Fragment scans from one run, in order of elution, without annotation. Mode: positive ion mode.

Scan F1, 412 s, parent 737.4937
	(735.4875, 100%)
	(737.4940, 11%)

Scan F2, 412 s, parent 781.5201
	(779.5137, 100%)
	(781.5200, 11%)

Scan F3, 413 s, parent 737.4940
	(735.4875, 100%)
	(737.4937, 10%)

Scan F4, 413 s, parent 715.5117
	(89.0596, 6%)
	(133.0857, 7%)
	(177.1121, 4%)
	(255.2320, 100%)
	(256.2354, 19%)
	(713.5049, 13%)

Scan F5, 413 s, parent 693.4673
	(691.4612, 100%)
	(693.4673, 10%)

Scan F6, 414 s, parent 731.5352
	(89.0592, 5%)
	(133.0860, 6%)
	(255.2318, 100%)
	(256.2349, 16%)
	(713.5037, 7%)
	(731.5347, 20%)

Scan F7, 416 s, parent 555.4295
	(133.0860, 3%)
	(255.2316, 100%)
	(256.2347, 17%)
	(537.3994, 16%)
	(538.4020, 5%)
	(555.4291, 7%)

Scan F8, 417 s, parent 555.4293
	(255.2319, 100%)
	(256.2358, 19%)
	(537.4003, 21%)
	(538.4030, 6%)
	(555.4299, 9%)

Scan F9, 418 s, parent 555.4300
	(255.2317, 100%)
	(256.2356, 16%)
	(537.3997, 17%)
	(538.4023, 6%)
	(555.4303, 7%)

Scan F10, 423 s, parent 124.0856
	(84.0445, 3%)
	(107.0607, 4%)
	(124.0874, 100%)

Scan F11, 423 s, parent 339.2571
	(89.0556, 8%)
	(151.1405, 6%)
	(174.9622, 10%)
	(203.9983, 8%)
	(294.3160, 9%)
	(311.8035, 10%)
	(339.2522, 100%)

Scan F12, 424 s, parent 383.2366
	(91.0582, 16%)
	(125.1338, 11%)
	(159.1153, 13%)
	(163.1127, 8%)
	(165.0892, 8%)
	(175.1121, 9%)
	(184.8924, 8%)
	(187.0622, 9%)
	(228.1886, 8%)
	(239.1319, 9%)
	(255.1564, 8%)
	(298.2393, 15%)
	(303.2287, 8%)
	(325.2009, 10%)
	(347.2967, 8%)
	(364.2923, 7%)
	(381.2580, 16%)
	(383.2412, 100%)

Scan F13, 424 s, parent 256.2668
	(85.0984, 3%)
	(88.0738, 10%)
	(117.0718, 5%)
	(123.0790, 4%)
	(125.0968, 4%)
	(165.1145, 4%)
	(172.1735, 4%)
	(193.1268, 3%)
	(237.1853, 4%)
	(239.1473, 3%)
	(239.2041, 2%)
	(253.2926, 2%)
	(256.2655, 100%)

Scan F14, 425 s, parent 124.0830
	(83.0599, 100%)
	(84.0457, 77%)

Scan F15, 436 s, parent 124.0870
	(83.7782, 2%)
	(124.0867, 100%)

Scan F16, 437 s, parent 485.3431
	(133.0874, 5%)
	(145.0821, 5%)
	(157.0649, 5%)
	(163.0930, 5%)
	(165.1193, 3%)
	(217.1976, 5%)
	(227.1916, 6%)
	(241.8215, 3%)
	(252.1538, 4%)
	(289.2444, 4%)
	(313.2479, 4%)
	(349.2703, 5%)
	(365.2761, 5%)
	(366.2715, 4%)
	(477.3008, 4%)
	(482.3048, 6%)
	(482.7177, 4%)
	(485.3450, 100%)

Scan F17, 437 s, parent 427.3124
	(88.0457, 10%)
	(121.0132, 9%)
	(165.0954, 7%)
	(175.0760, 6%)
	(188.1492, 6%)
	(195.1127, 8%)
	(301.1902, 9%)
	(377.1164, 7%)
	(425.2976, 6%)
	(427.3078, 100%)

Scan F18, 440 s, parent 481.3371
	(89.0592, 19%)
	(124.0812, 3%)
	(133.0853, 22%)
	(177.1130, 9%)
	(221.1384, 4%)
	(239.2410, 3%)
	(283.2630, 100%)
	(284.2638, 16%)
	(285.2673, 3%)
	(479.3388, 6%)

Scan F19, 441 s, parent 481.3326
	(89.0591, 21%)
	(133.0847, 25%)
	(177.1119, 12%)
	(283.2630, 100%)
	(284.2669, 22%)

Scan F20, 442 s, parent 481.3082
	(89.0589, 12%)
	(102.0670, 2%)
	(133.0856, 10%)
	(177.1115, 4%)
	(221.1388, 2%)
	(239.2390, 2%)
	(283.2635, 45%)
	(284.2674, 11%)
	(285.2720, 1%)
	(481.3077, 100%)

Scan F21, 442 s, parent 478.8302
	(83.0873, 3%)
	(89.0591, 13%)
	(133.0829, 12%)
	(177.1134, 7%)
	(239.2404, 8%)
	(240.2424, 3%)
	(283.2646, 100%)
	(284.2671, 22%)

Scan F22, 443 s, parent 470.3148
	(89.0604, 5%)
	(95.0830, 3%)
	(123.1168, 5%)
	(133.0862, 7%)
	(239.2350, 5%)
	(283.2642, 100%)
	(284.2636, 18%)
	(470.3137, 7%)

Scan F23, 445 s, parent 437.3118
	(87.0421, 5%)
	(89.0589, 24%)
	(90.0642, 6%)
	(95.0845, 7%)
	(98.9837, 18%)
	(115.0783, 5%)
	(133.0598, 8%)
	(133.0848, 10%)
	(155.0990, 7%)
	(177.1104, 12%)
	(199.1146, 5%)
	(239.2355, 6%)
	(283.2191, 6%)
	(283.2646, 100%)
	(284.2631, 9%)
	(285.2729, 5%)
	(377.2671, 10%)
	(378.2662, 5%)

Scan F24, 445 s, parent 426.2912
	(85.1007, 29%)
	(89.0568, 12%)
	(95.0797, 15%)
	(96.0885, 18%)
	(99.1152, 10%)
	(107.0686, 11%)
	(109.1023, 10%)
	(128.0741, 10%)
	(137.1313, 11%)
	(155.1776, 12%)
	(166.0942, 10%)
	(175.1317, 10%)
	(179.1470, 15%)
	(239.1539, 11%)
	(239.2388, 32%)
	(283.2621, 100%)
	(302.1727, 12%)
	(421.2327, 12%)

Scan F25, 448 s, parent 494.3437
	(89.0590, 13%)
	(102.0680, 6%)
	(111.0746, 9%)
	(111.1208, 6%)
	(124.0812, 16%)
	(130.0930, 6%)
	(133.0870, 33%)
	(135.1129, 5%)
	(155.1013, 5%)
	(177.1110, 14%)
	(221.1350, 12%)
	(255.2323, 27%)
	(256.2397, 11%)
	(309.2782, 100%)
	(310.2805, 36%)
	(311.2820, 6%)
	(355.0667, 7%)
	(441.2752, 6%)

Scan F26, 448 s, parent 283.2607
	(177.1590, 2%)
	(208.8836, 2%)
	(222.1134, 2%)
	(242.2900, 3%)
	(283.2636, 100%)

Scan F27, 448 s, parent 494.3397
	(89.0606, 29%)
	(109.0963, 15%)
	(124.0795, 11%)
	(133.0855, 28%)
	(155.0950, 18%)
	(177.1196, 29%)
	(199.1234, 16%)
	(226.1620, 10%)
	(251.2389, 10%)
	(255.2281, 28%)
	(265.2485, 16%)
	(265.7209, 13%)
	(283.2617, 100%)
	(284.2616, 43%)
	(309.2797, 98%)
	(310.2793, 42%)
	(415.2507, 11%)
	(480.3112, 11%)

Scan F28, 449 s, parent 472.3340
	(89.0583, 13%)
	(95.0882, 13%)
	(120.9679, 7%)
	(133.0893, 23%)
	(173.9962, 7%)
	(177.1104, 10%)
	(251.0434, 4%)
	(279.2323, 5%)
	(283.2701, 4%)
	(293.7236, 4%)
	(307.2652, 7%)
	(309.2766, 38%)
	(310.2801, 10%)
	(322.3097, 9%)
	(415.2531, 5%)
	(469.3143, 100%)
	(470.3174, 59%)
	(472.3395, 9%)

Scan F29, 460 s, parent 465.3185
	(81.0713, 8%)
	(95.0864, 8%)
	(98.9818, 9%)
	(121.1037, 11%)
	(126.0238, 8%)
	(168.1038, 9%)
	(173.0847, 12%)
	(203.1771, 7%)
	(273.2556, 7%)
	(288.2074, 9%)
	(297.0807, 11%)
	(346.2874, 7%)
	(405.3004, 9%)
	(406.2992, 8%)
	(429.2225, 7%)
	(463.2675, 7%)
	(463.3251, 10%)
	(465.3164, 100%)

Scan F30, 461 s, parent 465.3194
	(83.0876, 5%)
	(98.0574, 7%)
	(127.1503, 8%)
	(133.0848, 14%)
	(134.0927, 7%)
	(157.0879, 8%)
	(164.1053, 7%)
	(166.0983, 6%)
	(188.1055, 5%)
	(254.7128, 6%)
	(283.2783, 7%)
	(299.0489, 6%)
	(303.9697, 5%)
	(337.7607, 8%)
	(362.7644, 6%)
	(405.2957, 22%)
	(463.3286, 11%)
	(465.3218, 100%)

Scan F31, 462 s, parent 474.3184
	(79.0552, 5%)
	(81.0697, 4%)
	(89.0611, 8%)
	(102.0675, 4%)
	(111.1183, 4%)
	(133.0847, 8%)
	(210.1189, 4%)
	(218.0730, 5%)
	(232.1205, 5%)
	(265.2597, 6%)
	(283.2674, 12%)
	(292.1758, 5%)
	(309.2801, 100%)
	(310.2819, 14%)
	(351.2008, 5%)
	(459.3722, 21%)
	(463.3242, 5%)
	(474.3216, 34%)

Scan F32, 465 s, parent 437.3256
	(91.0533, 2%)
	(98.9838, 20%)
	(100.9900, 2%)
	(111.1251, 2%)
	(119.0905, 2%)
	(199.1727, 2%)
	(212.9979, 1%)
	(213.1669, 2%)
	(231.1612, 2%)
	(243.0548, 2%)
	(255.2293, 2%)
	(267.1611, 2%)
	(269.1906, 2%)
	(283.2701, 1%)
	(290.9203, 2%)
	(397.8632, 2%)
	(435.7900, 2%)
	(437.3246, 100%)

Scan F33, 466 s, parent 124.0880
	(83.0580, 12%)
	(124.0859, 100%)

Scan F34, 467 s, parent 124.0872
	(83.0601, 1%)
	(124.0867, 100%)

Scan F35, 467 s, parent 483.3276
	(81.0712, 4%)
	(83.0862, 5%)
	(86.0610, 9%)
	(119.0843, 4%)
	(151.1256, 3%)
	(164.0132, 3%)
	(165.1276, 4%)
	(173.1004, 3%)
	(311.2902, 4%)
	(343.7803, 4%)
	(481.2632, 8%)
	(481.3511, 100%)
	(481.4486, 3%)
	(483.3284, 40%)

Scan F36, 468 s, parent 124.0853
	(81.0671, 2%)
	(83.0587, 2%)
	(84.0463, 2%)
	(124.0862, 100%)

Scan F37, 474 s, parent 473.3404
	(87.0453, 3%)
	(89.0591, 19%)
	(133.0858, 19%)
	(221.1388, 5%)
	(283.2615, 3%)
	(311.2943, 100%)
	(312.2967, 15%)
	(470.3621, 4%)

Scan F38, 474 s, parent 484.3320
	(81.0701, 3%)
	(89.0594, 13%)
	(95.0844, 6%)
	(97.1017, 3%)
	(109.0992, 5%)
	(133.0849, 11%)
	(267.2660, 4%)
	(311.2937, 100%)
	(312.2986, 21%)
	(313.3060, 3%)

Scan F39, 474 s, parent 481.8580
	(85.0996, 8%)
	(89.0595, 6%)
	(95.0840, 4%)
	(97.0974, 3%)
	(109.1057, 3%)
	(131.0680, 6%)
	(133.0880, 7%)
	(166.0880, 3%)
	(169.1965, 4%)
	(188.1051, 3%)
	(214.1410, 3%)
	(267.2632, 7%)
	(311.2249, 3%)
	(311.2940, 100%)
	(312.2990, 27%)
	(419.3039, 3%)
	(480.2971, 6%)

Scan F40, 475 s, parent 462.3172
	(89.0604, 15%)
	(90.0624, 5%)
	(95.0868, 9%)
	(109.1030, 9%)
	(133.0878, 20%)
	(152.1500, 6%)
	(166.0897, 4%)
	(177.1105, 11%)
	(179.1915, 6%)
	(267.2701, 17%)
	(303.0194, 5%)
	(311.2949, 100%)
	(312.2985, 37%)
	(313.2964, 5%)
	(329.1850, 16%)
	(343.2441, 5%)
	(399.3699, 5%)
	(460.2865, 5%)

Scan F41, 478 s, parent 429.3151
	(81.0671, 7%)
	(89.0595, 36%)
	(96.0882, 8%)
	(102.0646, 7%)
	(133.0869, 18%)
	(134.0942, 7%)
	(148.0738, 11%)
	(151.1462, 10%)
	(177.1138, 19%)
	(221.1381, 16%)
	(231.1795, 6%)
	(265.1647, 13%)
	(267.2655, 10%)
	(268.8049, 7%)
	(283.2693, 7%)
	(309.1927, 12%)
	(311.2936, 100%)
	(312.2954, 21%)

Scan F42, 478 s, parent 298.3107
	(81.0702, 8%)
	(99.1175, 6%)
	(215.1873, 8%)
	(256.1244, 5%)
	(256.2648, 19%)
	(261.2204, 5%)
	(295.3338, 7%)
	(298.3130, 100%)

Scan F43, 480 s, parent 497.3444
	(81.0698, 4%)
	(117.0953, 7%)
	(133.0895, 5%)
	(177.1098, 3%)
	(179.8852, 4%)
	(311.2973, 7%)
	(312.2997, 3%)
	(376.3643, 4%)
	(435.3247, 4%)
	(439.2881, 4%)
	(439.3335, 3%)
	(465.2605, 5%)
	(486.2935, 3%)
	(494.5666, 15%)
	(495.3091, 5%)
	(495.5594, 10%)
	(495.8311, 5%)
	(497.3477, 100%)

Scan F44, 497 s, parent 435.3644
	(98.9829, 100%)
	(116.9940, 5%)
	(123.1158, 4%)
	(146.1049, 4%)
	(197.0174, 3%)
	(213.0018, 3%)
	(377.2646, 3%)
	(433.3016, 5%)

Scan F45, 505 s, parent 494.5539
	(87.0415, 31%)
	(98.9827, 97%)
	(105.0674, 36%)
	(126.0951, 48%)
	(127.1449, 40%)
	(133.0845, 33%)
	(155.0113, 34%)
	(191.1771, 34%)
	(208.0773, 37%)
	(267.1635, 24%)
	(317.3273, 24%)
	(325.3134, 100%)
	(396.8416, 27%)
	(428.9984, 48%)
	(433.3438, 51%)
	(436.3492, 37%)
	(447.4094, 48%)

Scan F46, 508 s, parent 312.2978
	(83.0839, 65%)
	(97.0642, 96%)
	(125.1329, 88%)
	(196.1414, 100%)
	(209.1262, 100%)
	(294.2119, 92%)

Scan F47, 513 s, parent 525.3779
	(81.0684, 3%)
	(107.0845, 4%)
	(119.0878, 3%)
	(126.0675, 3%)
	(135.1202, 3%)
	(137.1364, 3%)
	(279.9555, 4%)
	(300.2798, 4%)
	(317.2349, 4%)
	(348.8786, 4%)
	(385.3753, 3%)
	(479.4073, 3%)
	(505.3450, 3%)
	(522.3779, 5%)
	(522.6107, 6%)
	(523.3593, 3%)
	(523.6092, 5%)
	(525.3755, 100%)

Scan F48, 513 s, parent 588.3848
	(86.0556, 7%)
	(115.1149, 19%)
	(117.0929, 7%)
	(133.0858, 9%)
	(173.1535, 9%)
	(174.1401, 7%)
	(175.1343, 14%)
	(183.1692, 6%)
	(227.1998, 100%)
	(228.2054, 12%)
	(233.1796, 15%)
	(311.2928, 11%)
	(345.3527, 7%)
	(585.4360, 26%)
	(585.9033, 13%)
	(586.0527, 11%)
	(586.4279, 16%)
	(588.3857, 77%)

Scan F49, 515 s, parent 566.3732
	(113.0672, 3%)
	(133.0853, 9%)
	(138.1073, 3%)
	(183.1724, 4%)
	(199.1357, 6%)
	(199.1645, 7%)
	(227.2028, 47%)
	(228.2030, 7%)
	(233.1326, 3%)
	(255.2683, 3%)
	(281.2990, 3%)
	(282.2802, 8%)
	(283.2628, 3%)
	(311.2940, 5%)
	(563.3907, 3%)
	(563.9028, 5%)
	(564.3524, 3%)
	(566.3749, 100%)

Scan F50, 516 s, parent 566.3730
	(199.1755, 8%)
	(227.1996, 29%)
	(228.2047, 13%)
	(234.2374, 3%)
	(255.2385, 3%)
	(282.2788, 4%)
	(282.3214, 4%)
	(283.2765, 10%)
	(283.7145, 3%)
	(308.3100, 3%)
	(309.2753, 5%)
	(310.3093, 10%)
	(311.2909, 6%)
	(448.8004, 3%)
	(563.3752, 4%)
	(563.8963, 5%)
	(564.3882, 10%)
	(566.3758, 100%)

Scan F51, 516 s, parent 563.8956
	(102.0649, 15%)
	(133.0943, 13%)
	(171.1579, 12%)
	(172.1108, 12%)
	(175.1351, 14%)
	(200.1774, 12%)
	(201.1102, 13%)
	(227.2023, 100%)
	(228.2090, 18%)
	(233.1810, 12%)
	(255.2332, 25%)
	(282.2840, 24%)
	(327.3328, 13%)
	(345.7262, 12%)
	(549.4376, 16%)
	(561.3260, 31%)
	(562.3326, 28%)
	(563.9006, 21%)

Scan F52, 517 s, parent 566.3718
	(86.1033, 2%)
	(146.1108, 3%)
	(158.1265, 2%)
	(183.1748, 4%)
	(193.2101, 2%)
	(227.2020, 22%)
	(228.2085, 6%)
	(233.1760, 4%)
	(282.2837, 2%)
	(283.2678, 3%)
	(310.3092, 6%)
	(311.2983, 6%)
	(313.3021, 2%)
	(339.3257, 2%)
	(563.3813, 4%)
	(563.8922, 4%)
	(564.3886, 5%)
	(566.3751, 100%)

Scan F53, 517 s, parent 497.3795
	(83.0824, 2%)
	(98.9877, 3%)
	(111.1194, 3%)
	(121.0646, 2%)
	(160.0745, 7%)
	(161.0783, 2%)
	(171.0154, 3%)
	(237.1615, 2%)
	(267.1847, 2%)
	(283.1650, 2%)
	(284.2686, 2%)
	(312.3031, 2%)
	(320.3565, 4%)
	(436.3972, 2%)
	(494.5667, 32%)
	(495.3559, 2%)
	(495.5663, 13%)
	(497.3828, 100%)

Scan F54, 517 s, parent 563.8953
	(91.0502, 14%)
	(99.0797, 16%)
	(117.0876, 24%)
	(199.1640, 16%)
	(204.1288, 13%)
	(227.2001, 100%)
	(230.1482, 14%)
	(283.2840, 22%)
	(299.3074, 22%)
	(310.3063, 32%)
	(311.3034, 30%)
	(322.2750, 17%)
	(355.0509, 14%)
	(391.2791, 14%)
	(561.3177, 26%)
	(561.3590, 15%)
	(562.3521, 19%)
	(563.8953, 18%)

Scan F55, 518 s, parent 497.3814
	(98.9842, 9%)
	(147.0928, 3%)
	(160.0686, 2%)
	(163.0547, 2%)
	(267.1768, 2%)
	(317.2521, 2%)
	(319.3410, 4%)
	(374.3521, 2%)
	(402.7362, 2%)
	(403.7809, 5%)
	(473.0009, 3%)
	(482.3866, 2%)
	(492.1762, 2%)
	(494.5264, 6%)
	(494.5651, 30%)
	(495.3657, 5%)
	(495.5717, 23%)
	(497.3789, 100%)

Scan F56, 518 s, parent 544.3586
	(116.0833, 6%)
	(141.0937, 7%)
	(144.8305, 4%)
	(169.1156, 5%)
	(173.1662, 6%)
	(175.1300, 7%)
	(185.1152, 5%)
	(227.1666, 8%)
	(227.1985, 47%)
	(255.2394, 6%)
	(339.3253, 7%)
	(371.2025, 5%)
	(429.2436, 5%)
	(478.3301, 5%)
	(517.2782, 8%)
	(529.2878, 5%)
	(542.3893, 6%)
	(544.3623, 100%)

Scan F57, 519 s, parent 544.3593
	(87.0410, 4%)
	(124.0849, 5%)
	(133.0832, 4%)
	(183.1748, 5%)
	(199.1701, 4%)
	(200.1749, 5%)
	(227.2011, 17%)
	(228.2085, 14%)
	(228.7770, 7%)
	(249.8089, 4%)
	(256.2359, 5%)
	(273.1877, 5%)
	(435.9793, 4%)
	(471.2897, 4%)
	(531.7174, 6%)
	(541.3804, 5%)
	(542.3789, 12%)
	(544.3602, 100%)

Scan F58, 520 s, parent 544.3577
	(87.0451, 5%)
	(89.0591, 5%)
	(95.0844, 6%)
	(107.0737, 8%)
	(126.1361, 5%)
	(133.0850, 7%)
	(139.1469, 6%)
	(175.1338, 5%)
	(199.1743, 11%)
	(200.1215, 5%)
	(227.2003, 8%)
	(302.2101, 9%)
	(499.3409, 5%)
	(523.4374, 5%)
	(523.4714, 7%)
	(541.3741, 11%)
	(542.3743, 7%)
	(544.3604, 100%)

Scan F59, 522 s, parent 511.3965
	(95.0854, 4%)
	(185.1906, 5%)
	(221.1395, 6%)
	(227.1973, 11%)
	(255.2312, 6%)
	(284.1712, 4%)
	(285.2982, 5%)
	(469.7609, 4%)
	(469.8981, 6%)
	(471.0435, 4%)
	(506.4954, 4%)
	(508.5470, 100%)
	(508.6136, 5%)
	(508.6961, 8%)
	(509.3840, 8%)
	(509.4864, 5%)
	(509.5490, 31%)
	(511.4013, 95%)

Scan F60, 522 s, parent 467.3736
	(133.0860, 13%)
	(149.0981, 5%)
	(163.1450, 7%)
	(190.9008, 7%)
	(195.1205, 8%)
	(203.1762, 6%)
	(212.2341, 7%)
	(227.1954, 12%)
	(283.1750, 7%)
	(347.9157, 5%)
	(405.3367, 9%)
	(428.3745, 10%)
	(449.4090, 5%)
	(464.4185, 6%)
	(465.1959, 5%)
	(465.3240, 11%)
	(465.3752, 5%)
	(467.3713, 100%)

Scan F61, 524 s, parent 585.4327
	(79.0532, 2%)
	(117.0562, 4%)
	(117.0921, 4%)
	(125.1386, 3%)
	(127.1539, 3%)
	(131.0651, 3%)
	(137.1335, 3%)
	(175.1367, 4%)
	(181.1968, 2%)
	(237.1732, 3%)
	(294.1761, 2%)
	(345.3455, 6%)
	(523.4269, 4%)
	(525.4131, 3%)
	(582.5889, 3%)
	(583.4269, 7%)
	(583.4885, 3%)
	(585.4349, 100%)

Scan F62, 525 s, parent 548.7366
	(99.0796, 8%)
	(115.0771, 23%)
	(117.0920, 25%)
	(118.0959, 8%)
	(138.1114, 15%)
	(146.1127, 23%)
	(175.1342, 73%)
	(199.1681, 52%)
	(227.2008, 100%)
	(228.2066, 21%)
	(231.1609, 10%)
	(233.1805, 26%)
	(255.2314, 10%)
	(291.2144, 14%)
	(311.2952, 19%)
	(312.2977, 12%)
	(349.2774, 11%)
	(530.1290, 10%)

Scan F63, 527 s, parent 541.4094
	(81.0730, 5%)
	(124.0855, 6%)
	(125.1340, 6%)
	(171.1413, 8%)
	(172.1406, 5%)
	(200.0153, 8%)
	(227.2057, 7%)
	(229.0173, 6%)
	(281.2981, 6%)
	(284.2888, 6%)
	(300.2914, 5%)
	(301.3078, 6%)
	(521.5771, 6%)
	(538.5342, 5%)
	(539.2686, 8%)
	(539.3923, 9%)
	(539.4325, 11%)
	(541.4083, 100%)

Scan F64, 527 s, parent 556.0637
	(117.0911, 12%)
	(176.1365, 3%)
	(215.1474, 4%)
	(233.1709, 6%)
	(255.1583, 3%)
	(553.4087, 100%)
	(554.4145, 43%)

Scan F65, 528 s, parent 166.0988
	(84.0428, 10%)
	(124.0875, 100%)
	(125.0786, 6%)
	(126.0584, 8%)
	(149.0734, 12%)
	(150.0723, 5%)
	(166.0974, 91%)

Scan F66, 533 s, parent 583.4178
	(103.0501, 8%)
	(199.1660, 8%)
	(206.1318, 8%)
	(244.1661, 14%)
	(280.2992, 9%)
	(296.3248, 9%)
	(302.2124, 8%)
	(303.1321, 7%)
	(311.2904, 7%)
	(331.9770, 7%)
	(371.2369, 8%)
	(405.4130, 7%)
	(558.0118, 7%)
	(564.5671, 8%)
	(580.2449, 11%)
	(581.2446, 8%)
	(581.4395, 21%)
	(583.4226, 100%)

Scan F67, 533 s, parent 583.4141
	(83.0915, 44%)
	(84.0885, 44%)
	(89.0580, 48%)
	(98.9814, 52%)
	(99.0767, 51%)
	(101.0601, 42%)
	(109.0928, 68%)
	(116.0813, 44%)
	(175.1296, 79%)
	(244.1654, 44%)
	(273.1912, 55%)
	(280.2585, 41%)
	(306.2463, 46%)
	(435.3560, 56%)
	(537.4131, 42%)
	(564.5876, 72%)
	(580.4988, 39%)
	(581.4388, 100%)

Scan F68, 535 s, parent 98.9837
	(80.9731, 10%)
	(82.0672, 8%)
	(98.9838, 100%)

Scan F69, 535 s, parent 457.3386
	(87.0403, 10%)
	(147.1155, 8%)
	(237.0610, 7%)
	(273.1582, 5%)
	(286.1256, 6%)
	(353.2552, 7%)
	(387.1564, 6%)
	(457.3386, 100%)

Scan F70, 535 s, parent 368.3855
	(144.1322, 81%)
	(171.1138, 62%)
	(210.0967, 88%)
	(219.2107, 73%)
	(220.9922, 88%)
	(327.1499, 100%)
	(350.3300, 73%)
	(366.3631, 77%)

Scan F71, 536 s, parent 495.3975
	(80.9747, 9%)
	(98.9843, 100%)
	(99.1107, 4%)
	(108.0737, 4%)
	(116.9934, 12%)
	(153.1610, 5%)
	(155.0104, 7%)
	(204.1500, 7%)
	(255.2315, 6%)
	(267.1477, 5%)
	(267.1736, 12%)
	(270.3073, 5%)
	(294.2136, 5%)
	(327.2243, 6%)
	(353.2758, 7%)
	(435.3621, 24%)
	(446.7670, 5%)
	(457.3422, 16%)

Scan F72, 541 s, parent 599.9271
	(145.0831, 36%)
	(163.1528, 26%)
	(166.1016, 20%)
	(168.0719, 20%)
	(175.1346, 20%)
	(198.9120, 20%)
	(199.1747, 36%)
	(203.1343, 24%)
	(206.1968, 19%)
	(227.2073, 100%)
	(255.2302, 23%)
	(256.2362, 20%)
	(257.1763, 30%)
	(345.2301, 27%)
	(372.2468, 22%)
	(389.2431, 20%)
	(400.3573, 22%)
	(487.3497, 20%)

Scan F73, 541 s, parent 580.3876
	(98.9870, 3%)
	(116.9974, 2%)
	(117.0937, 4%)
	(186.1244, 3%)
	(202.1125, 2%)
	(227.1997, 12%)
	(244.1603, 3%)
	(255.2345, 5%)
	(256.2413, 3%)
	(273.1844, 2%)
	(312.1444, 3%)
	(313.1936, 3%)
	(324.2897, 3%)
	(576.5878, 4%)
	(577.4067, 4%)
	(577.9048, 6%)
	(578.4062, 4%)
	(580.3895, 100%)

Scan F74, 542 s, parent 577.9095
	(117.0795, 24%)
	(137.1040, 18%)
	(147.0486, 29%)
	(153.0986, 18%)
	(175.1324, 66%)
	(186.1253, 55%)
	(196.1390, 24%)
	(215.1392, 19%)
	(216.1448, 29%)
	(227.2028, 72%)
	(228.2071, 18%)
	(233.1836, 41%)
	(255.2294, 100%)
	(280.2635, 42%)
	(309.9622, 18%)
	(360.2704, 20%)
	(575.4086, 51%)
	(577.9105, 33%)

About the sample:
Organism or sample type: Homo sapiens
Mass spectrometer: maXis
Study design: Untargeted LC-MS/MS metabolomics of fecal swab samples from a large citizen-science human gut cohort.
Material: feces
Extract: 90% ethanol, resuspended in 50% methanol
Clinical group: healthy
Dataset: AmericanGut3K dataset
MassIVE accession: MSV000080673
